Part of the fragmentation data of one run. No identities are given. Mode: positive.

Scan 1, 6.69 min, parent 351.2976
Product m/z;Relative intensity
83.0221;100
351.2973;67
324.1502;26
268.2993;18
291.2654;17
311.3047;7
281.1316;5
212.0862;4
138.0710;3
171.1194;3

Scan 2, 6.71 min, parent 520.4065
Product m/z;Relative intensity
326.3774;100
327.3809;11
89.0602;10
195.0359;9
116.9681;7
133.0857;7
503.3047;5
184.0732;3
87.0444;2
71.0861;2

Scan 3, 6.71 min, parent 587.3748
Product m/z;Relative intensity
217.0175;100
195.0357;30
116.9681;23
393.3445;20
393.0363;11
196.0392;9
59.0611;4
92.0205;3
117.9713;2
394.0424;1

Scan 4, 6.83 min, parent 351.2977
Product m/z;Relative intensity
83.0221;100
351.2975;65
291.2653;21
268.2997;4
324.1503;3
92.0193;1
292.2665;1

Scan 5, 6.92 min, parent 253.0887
Product m/z;Relative intensity
59.0611;100
195.0358;53
116.9680;45
108.9267;12
168.9838;8
132.9628;4
150.9555;2
193.0029;1
211.0311;1
134.9784;1

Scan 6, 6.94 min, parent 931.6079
Product m/z;Relative intensity
621.3093;100
268.2991;56
223.0513;32
509.1847;18
279.1139;14
622.3124;13
311.3050;12
453.1222;11
147.1165;9
433.1533;9

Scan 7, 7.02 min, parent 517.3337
Product m/z;Relative intensity
195.0359;100
116.9681;48
235.0781;44
59.0611;10
459.2849;10
92.0212;7
134.9785;5
104.1072;4
239.1616;4
476.3085;2

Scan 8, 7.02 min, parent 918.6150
Product m/z;Relative intensity
298.3107;100
621.3091;93
298.3460;19
622.3130;14
223.0511;14
509.1863;13
433.1528;12
147.1166;9
92.0222;7
254.2840;6

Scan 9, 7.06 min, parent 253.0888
Product m/z;Relative intensity
59.0611;100
116.9681;44
195.0359;41
108.9267;14
168.9837;11
132.9629;5
150.9553;2
126.9371;2
193.0026;1
196.0390;1

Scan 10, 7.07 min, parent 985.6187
Product m/z;Relative intensity
643.2911;100
365.3129;14
644.2946;13

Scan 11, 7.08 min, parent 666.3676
Product m/z;Relative intensity
621.3094;100
223.0514;26
666.3680;20
622.3124;17
509.1841;14
57.0707;13
147.1167;12
433.1519;11
453.1228;10
279.1138;10

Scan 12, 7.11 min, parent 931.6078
Product m/z;Relative intensity
621.3091;100
268.2991;58
223.0513;34
509.1848;21
622.3118;15
279.1137;13
453.1219;12
311.3047;11
147.1168;10
433.1544;8

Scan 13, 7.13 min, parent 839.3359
Product m/z;Relative intensity
645.3071;100
217.0176;43
646.3082;15
184.0739;9
165.0305;7
353.1875;4
92.0202;2
218.0207;1
685.4503;1

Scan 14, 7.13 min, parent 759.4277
Product m/z;Relative intensity
195.0359;100
116.9680;72
184.0731;10
134.9788;4
120.0804;4
152.9889;3
180.1015;2
196.0389;2

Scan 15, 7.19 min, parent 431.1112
Product m/z;Relative intensity
116.9680;100
195.0360;96
237.0825;66
150.0580;33
104.0532;23
59.0611;19
60.0817;17
133.0318;12
134.9786;10
268.2995;10

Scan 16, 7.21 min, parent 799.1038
Product m/z;Relative intensity
217.0175;100
411.0467;24
184.0730;14
92.0240;3
727.9383;1
398.1047;1
249.2303;1
84.9350;1

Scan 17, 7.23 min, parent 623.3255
Product m/z;Relative intensity
117.0100;100
417.1584;50
623.3253;44
83.0496;41
59.0611;41
57.0707;18
159.0202;17
165.0309;16
564.3895;16
361.0964;14

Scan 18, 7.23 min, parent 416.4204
Product m/z;Relative intensity
268.2989;100
311.3050;48
119.0857;11
269.3008;5
120.0887;5
83.0862;4
268.2693;3
97.1019;3
69.0705;3
57.0707;2

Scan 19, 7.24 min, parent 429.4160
Product m/z;Relative intensity
59.0611;100
58.0659;34
429.4121;10
352.3930;8
353.3955;6
268.2995;3
83.0860;3
57.0706;3
104.0533;3
83.0494;3

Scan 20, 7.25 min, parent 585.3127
Product m/z;Relative intensity
195.0359;100
116.9681;75
567.3919;12
58.0658;4
568.3934;4
140.1432;4
92.0203;3
152.9889;2
134.9786;2
328.1581;2

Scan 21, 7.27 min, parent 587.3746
Product m/z;Relative intensity
217.0175;100
393.0356;28
393.3438;20
116.9679;14
195.0358;13
587.3749;8
196.0386;3
324.9381;2
117.9716;2
394.0394;1

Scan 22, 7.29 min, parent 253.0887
Product m/z;Relative intensity
59.0611;100
195.0359;46
116.9681;43
108.9267;31
168.9837;23
132.9629;10
126.9371;5
150.9555;4
211.0295;3
92.0212;3

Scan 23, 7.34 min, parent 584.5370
Product m/z;Relative intensity
584.5362;100
195.0358;59
116.9680;47
58.0659;42
140.1431;25
472.4129;11
445.4023;9
333.2755;9
64.9492;5
209.1509;5

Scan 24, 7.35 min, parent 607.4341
Product m/z;Relative intensity
590.4072;100
326.1622;79
242.1046;24
243.0887;20
217.0173;17
57.0706;13
506.3523;13
591.4141;12
252.0884;8
413.2668;8

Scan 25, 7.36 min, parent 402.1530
Product m/z;Relative intensity
374.1466;100
241.0943;19
70.0531;15
402.1534;14
375.1491;12
173.0210;12
212.0677;11
83.0607;11
257.0887;10
92.0223;10

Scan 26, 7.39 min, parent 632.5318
Product m/z;Relative intensity
396.4555;100
116.9681;13
397.4590;13
237.0825;11
195.0359;10
396.4017;2
217.0184;1
228.2673;1
200.2365;1
438.3542;1

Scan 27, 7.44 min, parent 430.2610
Product m/z;Relative intensity
358.3073;100
59.0611;56
116.9681;49
195.0359;47
430.2616;43
237.0822;38
394.2835;10
268.2994;9
359.3115;9
311.3050;7

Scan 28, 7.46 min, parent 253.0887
Product m/z;Relative intensity
59.0611;100
108.9267;53
116.9681;49
195.0358;41
168.9839;36
132.9628;15
92.0210;11
126.9370;7
193.0024;3
211.0311;3

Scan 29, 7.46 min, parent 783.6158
Product m/z;Relative intensity
361.1921;100
473.3173;59
305.1295;52
417.2548;36
249.0670;30
474.3219;8
195.0360;8
362.1956;7
57.0707;6
116.9680;5

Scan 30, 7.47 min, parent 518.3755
Product m/z;Relative intensity
361.1920;100
473.3172;75
305.1296;52
417.2546;39
249.0669;29
474.3208;10
518.3755;9
362.1952;8
57.0707;5
418.2579;4

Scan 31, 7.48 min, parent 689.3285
Product m/z;Relative intensity
495.2994;100
217.0177;44
496.3026;12
55.0338;4
100.1124;3
156.1382;2
98.0970;1
55.0309;1
495.3551;1

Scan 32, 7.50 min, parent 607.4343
Product m/z;Relative intensity
590.4078;100
326.1623;95
243.0886;16
242.1051;14
591.4138;13
57.0706;13
217.0176;12
413.2636;6
506.3470;5
327.1658;5

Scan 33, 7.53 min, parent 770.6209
Product m/z;Relative intensity
361.1920;100
473.3172;59
305.1295;49
417.2547;36
249.0673;31
362.1946;9
474.3196;7
57.0707;5
418.2585;4
298.3471;4

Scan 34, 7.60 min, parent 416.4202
Product m/z;Relative intensity
268.2991;100
311.3050;63
361.1921;49
305.1296;33
249.0668;30
119.0857;15
92.0207;12
57.0706;6
269.3012;5
71.0863;4

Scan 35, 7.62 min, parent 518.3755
Product m/z;Relative intensity
361.1919;100
473.3173;76
305.1296;51
417.2545;40
249.0670;27
518.3746;10
362.1952;8
474.3211;7
57.0707;6
418.2585;4

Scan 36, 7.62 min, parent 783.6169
Product m/z;Relative intensity
361.1922;100
413.2647;81
184.0734;54
473.3162;53
305.1295;49
417.2556;34
249.0670;28
393.3439;22
86.0968;17
92.0236;8

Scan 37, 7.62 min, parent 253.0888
Product m/z;Relative intensity
59.0611;100
116.9680;54
108.9267;45
195.0360;40
168.9838;31
132.9628;15
126.9369;9
150.9553;6
211.0306;3
193.0021;3

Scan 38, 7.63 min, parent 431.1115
Product m/z;Relative intensity
116.9681;100
237.0825;90
195.0359;84
59.0611;20
268.3003;12
134.9784;10
92.0247;4
92.0188;4
269.3052;4
90.9767;4

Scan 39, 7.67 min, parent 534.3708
Product m/z;Relative intensity
489.3129;100
377.1870;100
321.1244;55
265.0619;54
433.2487;46
534.3683;20
92.0219;14
490.3120;11
57.0706;11
88.0762;6

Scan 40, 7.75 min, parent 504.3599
Product m/z;Relative intensity
504.3591;100
347.1765;98
235.0513;60
291.1144;57
459.3015;54
195.0360;34
59.0611;28
403.2397;26
116.9681;22
57.0706;13

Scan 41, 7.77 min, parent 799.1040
Product m/z;Relative intensity
217.0176;100
184.0733;34
411.0470;25
86.0969;7
218.0198;3
92.0233;3
340.3559;2
587.0289;2
150.1776;2
185.0780;2

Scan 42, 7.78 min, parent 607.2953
Product m/z;Relative intensity
217.0173;100
413.2651;51
184.0731;29
195.0358;17
116.9678;7
218.0213;7
95.0857;6
414.2703;4
89.0601;4
81.0703;3

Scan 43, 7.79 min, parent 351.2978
Product m/z;Relative intensity
83.0221;100
324.1499;94
268.2993;94
351.2975;50
311.3032;19
291.2649;19
123.0240;16
212.0870;15
281.1320;14
92.0216;12

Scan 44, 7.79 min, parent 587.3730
Product m/z;Relative intensity
217.0176;100
393.3445;23
393.0345;14
195.0357;14
116.9679;11
196.0394;5
117.9714;1
218.0207;1
394.0407;1
130.9086;1

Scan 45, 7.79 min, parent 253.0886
Product m/z;Relative intensity
59.0611;100
116.9680;50
195.0358;41
108.9266;38
168.9838;28
132.9631;10
126.9367;6
193.0036;2
150.9553;2
150.9737;1

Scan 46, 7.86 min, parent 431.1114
Product m/z;Relative intensity
116.9681;100
195.0358;93
237.0824;81
59.0612;19
92.0225;13
268.2992;12
134.9787;10
60.0814;5
90.9768;3
85.0650;3

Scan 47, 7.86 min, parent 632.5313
Product m/z;Relative intensity
396.4557;100
237.0820;12
195.0365;11
397.4618;10
116.9681;10
92.0246;5
396.4020;2
144.1738;2
57.0708;2
377.0133;1

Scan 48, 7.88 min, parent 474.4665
Product m/z;Relative intensity
191.1427;100
474.4662;42
135.0803;37
149.0958;24
163.1478;15
192.1463;5
121.1013;5
136.0889;3
361.1928;2
305.1304;2

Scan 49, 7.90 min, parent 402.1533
Product m/z;Relative intensity
374.1470;100
241.0939;18
70.0533;17
402.1538;16
83.0608;15
212.0680;14
173.0205;14
375.1494;13
200.0684;11
216.0623;11

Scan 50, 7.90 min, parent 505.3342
Product m/z;Relative intensity
195.0358;100
116.9680;72
59.0611;53
60.0814;9
92.0195;4
57.0706;3
347.1736;3
95.0856;3
300.1878;2
289.7841;2

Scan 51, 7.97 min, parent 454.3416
Product m/z;Relative intensity
413.2654;100
418.3650;68
454.3413;40
414.2688;15
301.1409;10
404.3488;7
92.0198;5
59.0612;3
419.3698;3
92.0251;3

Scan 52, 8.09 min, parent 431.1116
Product m/z;Relative intensity
116.9680;100
195.0359;78
237.0825;67
59.0612;16
268.2999;10
134.9785;7
92.0203;4
90.9771;4
60.0815;3
85.0654;3

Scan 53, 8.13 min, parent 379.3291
Product m/z;Relative intensity
83.0221;100
379.3286;60
319.2966;21
92.0224;20
89.0602;16
195.0359;15
296.3321;6
73.0292;5
116.9681;5
133.0858;4

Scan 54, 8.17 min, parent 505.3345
Product m/z;Relative intensity
195.0359;100
59.0612;89
116.9681;74
60.0816;21
92.0200;17
220.1774;4
487.7763;3
411.3847;3
300.0269;3
134.9799;3

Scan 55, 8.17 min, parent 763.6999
Product m/z;Relative intensity
393.3447;100
306.2790;52
394.3475;10
361.2739;9
92.0192;8
184.0737;4
91.0547;3
69.0707;2
67.0550;2

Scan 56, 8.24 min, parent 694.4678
Product m/z;Relative intensity
119.0856;100
133.0648;19
677.4384;13
184.0730;12
86.0969;5
91.0544;2
120.0888;2
678.4513;2
111.0440;2
135.0801;2

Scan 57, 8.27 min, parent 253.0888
Product m/z;Relative intensity
59.0611;100
116.9681;52
108.9268;43
195.0359;37
168.9837;29
132.9629;13
126.9370;7
193.0024;5
211.0302;4
150.9556;2

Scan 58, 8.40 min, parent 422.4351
Product m/z;Relative intensity
70.0658;100
114.0915;45
92.0219;20
57.0706;18
128.1069;17
71.0861;16
89.0601;10
404.4218;9
73.0290;9
112.0758;9

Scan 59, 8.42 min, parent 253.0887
Product m/z;Relative intensity
59.0611;100
116.9681;47
195.0360;45
108.9268;42
168.9839;27
132.9629;11
126.9372;6
193.0031;5
150.9551;4
92.0193;2

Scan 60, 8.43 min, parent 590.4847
Product m/z;Relative intensity
195.0359;100
237.0825;98
116.9681;94
354.4088;33
134.9785;9
152.9886;5
238.0856;4
355.4125;4
196.0402;3

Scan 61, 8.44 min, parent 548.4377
Product m/z;Relative intensity
354.4086;100
355.4120;13
195.0358;11
116.9680;7
71.0861;1
57.0706;1

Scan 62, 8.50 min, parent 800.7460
Product m/z;Relative intensity
354.4088;100
184.0731;38
217.0174;13
355.4123;9
86.0969;6
218.0218;5
92.0229;4
185.0764;4
782.5599;3
124.9997;3

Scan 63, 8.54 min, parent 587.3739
Product m/z;Relative intensity
217.0176;100
393.3447;22
393.0353;15
195.0360;7
116.9681;6
92.0207;5
354.4076;3
196.0396;3
394.3510;2
218.0201;2

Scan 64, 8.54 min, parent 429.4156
Product m/z;Relative intensity
59.0611;100
76.0762;10
120.0812;4
109.1015;4
92.0237;3
268.2988;3
274.7002;3
238.0196;3
92.0187;2
89.0601;2

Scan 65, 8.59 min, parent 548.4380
Product m/z;Relative intensity
354.4087;100
355.4120;13
195.0359;11
116.9681;6
57.0707;1
71.0862;1

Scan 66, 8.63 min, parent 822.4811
Product m/z;Relative intensity
822.4794;100
184.0730;18
92.0199;7
86.0967;2
92.0261;2
708.9378;2
607.1462;1
347.9008;1
116.9686;1

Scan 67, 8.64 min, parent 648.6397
Product m/z;Relative intensity
184.0730;100
268.2991;75
311.3050;40
86.0969;17
411.4724;11
92.0218;10
312.3240;9
124.9999;9
185.0765;9
412.4496;8

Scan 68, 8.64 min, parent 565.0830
Product m/z;Relative intensity
195.0359;100
371.0537;64
116.9681;62
329.0071;9
89.0602;7
268.9490;6
310.9972;4
133.0857;4
118.9836;3
372.0555;3

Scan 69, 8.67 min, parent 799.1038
Product m/z;Relative intensity
217.0175;100
411.0463;26
184.0732;12
86.0968;2
218.0205;2
92.0216;2

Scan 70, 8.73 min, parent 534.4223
Product m/z;Relative intensity
195.0358;100
116.9681;62
340.3931;12
88.0761;4
92.0218;3
196.0394;3
59.0610;1
134.9788;1
341.3944;1

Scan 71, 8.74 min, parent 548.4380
Product m/z;Relative intensity
354.4087;100
355.4124;12
195.0358;11
116.9682;6
100.1124;5
57.0707;2

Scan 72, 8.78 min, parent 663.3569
Product m/z;Relative intensity
217.0175;100
469.3275;56
495.2647;39
439.2023;22
327.0776;22
383.1397;18
607.3867;17
551.3280;12
470.3300;4
57.0706;4

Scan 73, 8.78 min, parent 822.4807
Product m/z;Relative intensity
822.4771;100
184.0731;41
86.0969;11
639.4955;10
146.9815;5
92.0201;5
124.9995;5
804.5501;4
763.4858;1
92.0259;1

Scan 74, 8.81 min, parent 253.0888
Product m/z;Relative intensity
59.0611;100
195.0358;40
116.9680;38
108.9267;13
168.9836;10
132.9630;5
126.9375;3
92.0220;2
95.0860;1
150.9552;1

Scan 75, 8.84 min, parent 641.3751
Product m/z;Relative intensity
195.0358;100
116.9681;69
361.2312;27
59.0611;5
196.0395;5
92.0231;4
641.3757;2
152.9892;2
134.9791;1
359.2178;1

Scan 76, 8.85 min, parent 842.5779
Product m/z;Relative intensity
59.0611;100
184.0731;28
382.4408;10
86.0968;9
195.0364;2
124.9994;2
364.1277;2
598.7188;2
266.7411;2
453.7872;2

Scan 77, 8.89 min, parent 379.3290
Product m/z;Relative intensity
83.0221;100
379.3288;63
110.0602;38
348.3253;25
319.2967;18
296.3310;3
92.0236;3

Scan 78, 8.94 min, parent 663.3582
Product m/z;Relative intensity
217.0174;100
469.3292;58
495.2659;49
439.2032;32
383.1410;31
327.0772;24
607.3890;22
92.0227;17
551.3311;15
59.0611;7

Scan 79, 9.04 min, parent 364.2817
Product m/z;Relative intensity
100.0760;100
92.0219;12
336.1700;10
238.9990;5
364.2787;4
89.0600;3
298.2229;2
73.0289;2
262.7943;2
58.0660;2

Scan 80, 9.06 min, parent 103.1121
Product m/z;Relative intensity
61.0292;100
74.0970;61
53.0030;33
58.0658;33
60.0451;15
72.0815;13
60.0815;12
60.0531;7
59.0500;5
92.0229;5

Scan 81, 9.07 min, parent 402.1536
Product m/z;Relative intensity
374.1470;100
241.0930;16
402.1501;16
70.0532;14
375.1499;9
83.0609;9
257.0893;6
173.0201;6
198.0522;5
331.1298;5

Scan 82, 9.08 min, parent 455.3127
Product m/z;Relative intensity
413.2652;100
455.3097;75
414.2692;52
158.0370;24
92.0235;18
189.0159;5
239.0000;4
128.0703;4
71.0860;4
301.1418;4

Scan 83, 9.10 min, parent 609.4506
Product m/z;Relative intensity
592.4233;100
326.1623;40
593.4270;17
242.1046;14
243.0889;13
57.0706;9
89.0602;6
252.0904;5
133.0856;4
159.0315;3

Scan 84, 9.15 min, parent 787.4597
Product m/z;Relative intensity
195.0358;100
116.9680;77
184.0733;23
86.0968;4
120.0808;4
134.9784;2
196.0392;2
180.1014;2
152.9891;2

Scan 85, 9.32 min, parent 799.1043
Product m/z;Relative intensity
217.0175;100
411.0461;30
184.0731;28
86.0968;5
125.0002;2
235.0298;1
780.5526;1

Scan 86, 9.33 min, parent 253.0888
Product m/z;Relative intensity
59.0611;100
108.9267;54
195.0359;53
116.9681;49
168.9838;35
132.9627;14
126.9373;8
150.9554;5
193.0020;3
211.0304;2

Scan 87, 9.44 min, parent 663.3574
Product m/z;Relative intensity
217.0177;100
469.3275;55
495.2665;52
184.0737;26
439.2030;23
326.3412;22
383.1396;20
327.0788;19
607.3909;16
551.3238;7

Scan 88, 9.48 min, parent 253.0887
Product m/z;Relative intensity
59.0611;100
116.9680;54
108.9267;44
195.0359;43
168.9837;30
132.9628;13
126.9371;7
150.9556;5
193.0025;3
211.0316;2

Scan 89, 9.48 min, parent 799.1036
Product m/z;Relative intensity
217.0175;100
411.0463;29
184.0731;17
86.0968;4
124.9997;1
218.0220;1

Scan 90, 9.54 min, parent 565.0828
Product m/z;Relative intensity
195.0358;100
371.0536;68
116.9681;59
329.0061;10
89.0602;6
268.9493;6
310.9967;6
118.9836;4
353.0439;4
372.0568;4

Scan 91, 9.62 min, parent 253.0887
Product m/z;Relative intensity
59.0611;100
116.9680;52
108.9267;41
195.0359;40
168.9837;32
132.9629;12
126.9368;5
193.0025;4
150.9552;4
92.0196;3

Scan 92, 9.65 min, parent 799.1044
Product m/z;Relative intensity
217.0175;100
411.0459;26
184.0730;17
92.0243;5
92.0181;3
86.0968;2
438.8529;1
545.9824;1
611.0925;1
230.7498;1

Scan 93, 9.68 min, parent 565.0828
Product m/z;Relative intensity
195.0358;100
116.9680;60
371.0535;56
329.0068;8
310.9968;6
268.9490;6
89.0600;5
118.9837;4
370.4027;4
184.8554;3

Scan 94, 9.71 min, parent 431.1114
Product m/z;Relative intensity
116.9680;100
195.0359;93
237.0824;69
134.9784;8
92.0223;6
152.9893;4
85.0652;3
90.9766;2
378.9375;2
378.9839;2

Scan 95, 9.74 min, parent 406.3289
Product m/z;Relative intensity
82.0268;100
406.3265;51
282.3150;13
347.2898;5
125.0597;3
73.0287;2
89.0599;2
81.0704;2
348.2918;2
277.3167;1

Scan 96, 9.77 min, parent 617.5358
Product m/z;Relative intensity
572.4774;100
292.2012;35
617.5365;17
573.4806;15
209.1279;15
218.1284;8
208.1441;7
104.1073;5
554.4662;5
57.0705;4

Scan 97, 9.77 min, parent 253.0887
Product m/z;Relative intensity
59.0611;100
116.9681;53
108.9268;45
195.0361;41
168.9837;26
132.9628;13
126.9371;7
150.9555;6
92.0220;5
211.0301;2

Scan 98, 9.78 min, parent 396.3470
Product m/z;Relative intensity
320.3308;100
396.3451;65
96.0811;20
71.0861;14
57.0706;7
321.3329;6
83.0859;5
59.0609;4
85.1018;4
259.2846;4

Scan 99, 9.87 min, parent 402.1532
Product m/z;Relative intensity
374.1470;100
402.1528;16
83.0607;16
241.0947;16
70.0532;15
92.0197;13
212.0683;12
173.0206;12
375.1503;10
216.0627;9

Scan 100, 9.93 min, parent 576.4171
Product m/z;Relative intensity
363.1710;100
520.3541;69
307.1088;64
251.0461;62
475.2963;54
419.2337;32
521.3582;9
57.0706;8
364.1752;7
476.3015;6

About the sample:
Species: Homo sapiens
Acquired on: Q-Exactive MS
Study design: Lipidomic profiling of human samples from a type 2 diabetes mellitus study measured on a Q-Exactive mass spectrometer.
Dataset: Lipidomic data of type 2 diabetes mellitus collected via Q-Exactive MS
